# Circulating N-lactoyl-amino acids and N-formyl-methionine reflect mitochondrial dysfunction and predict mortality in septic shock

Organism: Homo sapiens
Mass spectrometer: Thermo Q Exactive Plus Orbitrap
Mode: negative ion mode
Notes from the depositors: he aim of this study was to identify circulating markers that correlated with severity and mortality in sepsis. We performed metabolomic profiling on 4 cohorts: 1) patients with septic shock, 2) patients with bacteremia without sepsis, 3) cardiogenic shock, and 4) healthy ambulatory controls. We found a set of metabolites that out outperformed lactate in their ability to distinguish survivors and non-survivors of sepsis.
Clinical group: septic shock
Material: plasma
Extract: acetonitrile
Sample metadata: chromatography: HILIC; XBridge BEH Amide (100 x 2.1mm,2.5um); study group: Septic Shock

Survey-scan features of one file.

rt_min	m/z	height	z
7.09	151.985	5.1e4	-
7.09	240.015	3.6e4	-
7.11	135.030	6.5e5	-
7.11	503.162	2.6e5	1
7.11	120.013	2.2e5	-
7.11	260.999	2.0e5	-
7.11	200.945	1.3e5	-
7.11	320.063	7.9e4	-
7.11	563.184	3.8e4	-
7.13	147.041	6.9e4	-
7.13	341.109	6.1e4	-
7.15	240.938	3.7e4	-
7.17	231.135	4.1e4	-
7.19	202.120	4.2e4	-
7.21	722.708	9.3e4	2
7.30	154.062	7.4e5	-
7.30	145.062	2.3e5	-
7.30	91.030	2.2e5	-
7.30	131.046	4.8e4	-
7.32	193.035	7.7e4	-
7.36	155.066	5.1e4	-
7.36	112.015	3.6e4	-
7.36	104.036	3.4e4	-
7.39	270.943	6.9e4	-
7.43	167.021	1.7e5	-
7.43	182.013	3.6e4	-
7.43	183.035	3.4e4	-
7.45	107.046	1.3e5	-
7.45	368.976	6.0e4	-
7.47	204.971	2.3e5	-
7.47	328.985	1.4e5	-
7.47	286.974	1.3e5	-
7.47	182.989	6.1e4	-
7.54	118.051	5.2e4	-
7.54	305.121	3.4e4	-
7.56	201.136	5.3e5	1
7.56	155.046	1.3e5	-
7.56	283.139	7.3e4	-
7.56	223.118	6.0e4	-
7.56	191.011	3.7e4	-
